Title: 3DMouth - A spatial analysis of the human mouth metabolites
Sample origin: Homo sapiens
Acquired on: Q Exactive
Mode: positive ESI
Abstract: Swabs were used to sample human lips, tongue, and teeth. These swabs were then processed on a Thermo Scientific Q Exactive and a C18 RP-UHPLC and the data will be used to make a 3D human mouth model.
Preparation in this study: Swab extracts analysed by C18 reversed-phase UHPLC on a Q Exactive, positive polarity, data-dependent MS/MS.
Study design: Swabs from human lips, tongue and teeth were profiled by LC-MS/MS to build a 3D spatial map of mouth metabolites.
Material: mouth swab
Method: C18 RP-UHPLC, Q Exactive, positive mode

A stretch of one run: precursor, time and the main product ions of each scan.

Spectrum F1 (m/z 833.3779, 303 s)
{83.050, 98}, {101.060, 64}, {111.044, 411}, {129.055, 172}, {147.065, 52}, {155.070, 1000}, {156.073, 94}, {173.081, 417}, {175.075, 48}, {217.107, 385}, {229.107, 140}, {389.180, 79}, {433.206, 129}, {833.377, 659}

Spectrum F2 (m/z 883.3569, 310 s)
{111.044, 55}, {129.054, 16}, {155.070, 301}, {173.081, 114}, {217.107, 133}, {219.076, 97}, {261.133, 32}, {281.114, 16}, {389.181, 45}, {433.206, 50}, {605.280, 20}, {709.313, 24}, {735.294, 21}, {883.357, 1000}

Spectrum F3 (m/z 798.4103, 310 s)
{83.050, 52}, {111.044, 153}, {137.060, 52}, {155.070, 1000}, {156.073, 95}, {173.081, 308}, {217.107, 289}, {261.133, 131}, {389.180, 70}, {433.206, 162}, {477.233, 48}, {649.305, 99}, {693.332, 152}, {694.335, 64}

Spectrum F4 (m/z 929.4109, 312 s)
{83.050, 56}, {111.044, 175}, {155.070, 1000}, {156.073, 80}, {173.081, 298}, {217.107, 393}, {219.076, 421}, {220.079, 48}, {261.133, 90}, {281.113, 62}, {389.180, 66}, {433.206, 181}, {435.174, 53}, {649.305, 78}

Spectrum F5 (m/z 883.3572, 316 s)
{111.044, 25}, {149.073, 20}, {155.072, 162}, {173.081, 49}, {199.099, 8}, {217.107, 48}, {219.076, 37}, {261.137, 8}, {389.187, 15}, {433.213, 8}, {709.329, 19}, {717.295, 14}, {735.313, 21}, {883.357, 1000}

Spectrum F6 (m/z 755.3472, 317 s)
{83.050, 16}, {89.061, 14}, {111.045, 43}, {129.055, 18}, {155.070, 266}, {156.074, 19}, {173.081, 84}, {217.107, 97}, {218.111, 14}, {261.133, 31}, {433.206, 69}, {434.210, 15}, {649.305, 22}, {755.345, 1000}

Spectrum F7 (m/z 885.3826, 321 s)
{83.050, 57}, {111.044, 161}, {155.070, 1000}, {156.073, 80}, {173.081, 361}, {217.107, 387}, {219.076, 443}, {261.133, 103}, {281.113, 74}, {325.139, 72}, {389.180, 136}, {433.206, 126}, {435.175, 75}, {605.279, 62}

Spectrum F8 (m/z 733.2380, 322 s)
{101.071, 357}, {103.077, 106}, {111.046, 291}, {129.056, 102}, {155.070, 1000}, {173.081, 360}, {179.002, 105}, {217.107, 310}, {251.080, 293}, {271.026, 115}, {273.065, 186}, {289.036, 283}, {361.124, 102}, {733.241, 470}

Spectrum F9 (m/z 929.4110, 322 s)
{83.050, 56}, {111.044, 193}, {155.070, 1000}, {156.073, 86}, {173.081, 302}, {217.107, 365}, {219.076, 455}, {220.079, 53}, {261.133, 79}, {281.113, 69}, {325.139, 73}, {389.180, 61}, {433.206, 168}, {649.305, 69}

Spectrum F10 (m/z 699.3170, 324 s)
{89.061, 34}, {111.044, 122}, {129.056, 39}, {149.071, 77}, {155.070, 409}, {156.076, 38}, {173.081, 149}, {193.097, 36}, {217.107, 145}, {219.076, 46}, {259.107, 31}, {261.133, 31}, {433.205, 45}, {699.319, 1000}

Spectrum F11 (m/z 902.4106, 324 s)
{111.044, 152}, {155.070, 1000}, {156.073, 85}, {173.081, 346}, {217.107, 422}, {219.076, 482}, {261.133, 112}, {281.113, 80}, {325.139, 70}, {389.180, 149}, {433.206, 162}, {435.174, 73}, {605.280, 87}, {885.385, 104}

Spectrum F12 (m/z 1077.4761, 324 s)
{111.044, 217}, {149.071, 280}, {155.070, 1000}, {156.073, 69}, {173.081, 277}, {175.087, 80}, {193.097, 238}, {213.102, 80}, {217.107, 344}, {219.076, 335}, {259.107, 331}, {261.133, 70}, {365.170, 191}, {433.206, 121}

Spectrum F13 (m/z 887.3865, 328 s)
{155.070, 8}, {887.387, 1000}

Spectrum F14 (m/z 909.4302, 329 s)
{83.050, 64}, {111.044, 151}, {155.070, 1000}, {156.073, 84}, {173.081, 258}, {217.107, 238}, {261.133, 67}, {389.180, 59}, {433.206, 70}, {909.431, 44}

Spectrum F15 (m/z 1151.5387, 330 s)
{155.070, 35}, {156.074, 7}, {173.082, 9}, {1151.544, 1000}

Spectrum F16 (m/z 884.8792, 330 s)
{111.044, 155}, {155.070, 1000}, {156.073, 307}, {157.075, 86}, {173.081, 198}, {217.107, 189}, {218.110, 94}, {251.080, 97}, {273.064, 71}, {452.180, 555}, {452.681, 310}, {453.182, 113}, {867.411, 211}, {868.414, 74}

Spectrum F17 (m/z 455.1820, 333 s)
{83.050, 34}, {100.052, 18}, {111.044, 87}, {129.055, 25}, {155.070, 267}, {156.073, 26}, {173.081, 89}, {208.101, 69}, {217.107, 55}, {261.102, 16}, {261.133, 21}, {285.242, 21}, {316.151, 17}, {455.188, 1000}

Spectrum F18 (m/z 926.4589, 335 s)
{83.050, 59}, {111.044, 172}, {129.055, 63}, {155.070, 1000}, {156.073, 69}, {173.081, 292}, {199.096, 63}, {217.107, 286}, {261.133, 78}, {389.180, 80}, {433.207, 135}, {649.305, 43}, {865.406, 50}, {909.431, 64}

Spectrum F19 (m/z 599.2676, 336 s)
{83.050, 15}, {89.061, 31}, {103.077, 31}, {111.044, 44}, {129.055, 14}, {133.088, 16}, {149.071, 19}, {155.070, 133}, {156.075, 13}, {173.081, 46}, {217.107, 38}, {219.076, 29}, {377.089, 16}, {599.267, 1000}

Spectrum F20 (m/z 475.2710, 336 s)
{108.068, 52}, {123.081, 151}, {123.092, 1000}, {124.095, 85}, {149.071, 144}, {155.070, 116}, {173.081, 44}, {271.144, 71}, {475.268, 42}

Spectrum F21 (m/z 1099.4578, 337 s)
{83.050, 16}, {111.046, 30}, {155.070, 240}, {173.083, 61}, {217.107, 60}, {219.076, 73}, {389.188, 21}, {433.214, 20}, {647.253, 10}, {777.362, 18}, {951.412, 20}, {1099.457, 1000}

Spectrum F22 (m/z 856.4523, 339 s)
{111.044, 155}, {129.091, 606}, {155.070, 1000}, {156.073, 79}, {173.081, 279}, {217.107, 469}, {261.133, 104}, {345.190, 101}, {389.180, 67}, {433.206, 375}, {434.210, 98}, {561.288, 55}, {649.307, 168}, {650.309, 67}

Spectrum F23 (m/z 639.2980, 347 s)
{83.050, 29}, {89.061, 46}, {103.076, 46}, {111.044, 109}, {129.055, 40}, {155.070, 365}, {156.076, 44}, {173.081, 154}, {200.104, 26}, {208.102, 50}, {217.107, 126}, {219.076, 42}, {261.133, 32}, {639.298, 1000}

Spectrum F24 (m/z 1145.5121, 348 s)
{83.050, 63}, {111.044, 168}, {129.055, 50}, {155.070, 1000}, {156.073, 78}, {173.081, 270}, {217.107, 336}, {219.076, 380}, {261.133, 71}, {281.113, 53}, {325.139, 61}, {389.180, 59}, {433.206, 138}, {649.305, 64}

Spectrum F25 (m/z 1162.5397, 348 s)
{83.050, 54}, {111.044, 155}, {155.070, 1000}, {156.073, 73}, {173.081, 280}, {217.107, 345}, {219.076, 399}, {261.133, 76}, {281.113, 58}, {325.139, 64}, {389.180, 66}, {433.206, 168}, {435.175, 54}, {649.305, 86}

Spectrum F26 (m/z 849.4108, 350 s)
{83.050, 73}, {101.060, 54}, {111.044, 259}, {127.075, 41}, {129.055, 83}, {155.070, 1000}, {156.073, 88}, {173.081, 459}, {217.107, 299}, {227.127, 51}, {345.154, 46}, {389.180, 117}, {433.206, 58}, {849.410, 77}

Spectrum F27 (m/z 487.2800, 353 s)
{123.080, 1000}, {124.084, 95}, {155.070, 51}, {175.050, 117}, {193.061, 421}, {194.064, 47}, {297.123, 96}, {315.133, 265}, {316.136, 63}, {411.227, 433}, {412.230, 145}

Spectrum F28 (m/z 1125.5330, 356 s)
{83.050, 70}, {111.044, 151}, {127.075, 47}, {129.055, 49}, {155.070, 1000}, {156.073, 82}, {173.081, 247}, {217.107, 236}, {261.133, 57}, {389.180, 52}, {433.206, 62}

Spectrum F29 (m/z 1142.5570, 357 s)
{83.050, 59}, {111.044, 157}, {129.055, 43}, {155.070, 1000}, {156.073, 73}, {173.081, 258}, {217.107, 239}, {261.133, 58}, {389.180, 56}, {433.206, 80}, {1125.532, 40}

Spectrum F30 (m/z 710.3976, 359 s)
{89.060, 100}, {103.076, 1000}, {104.079, 58}, {111.044, 69}, {133.086, 55}, {147.049, 58}, {147.101, 283}, {155.070, 331}, {169.035, 81}, {173.081, 118}, {195.050, 300}, {217.107, 101}, {221.066, 97}, {225.043, 131}
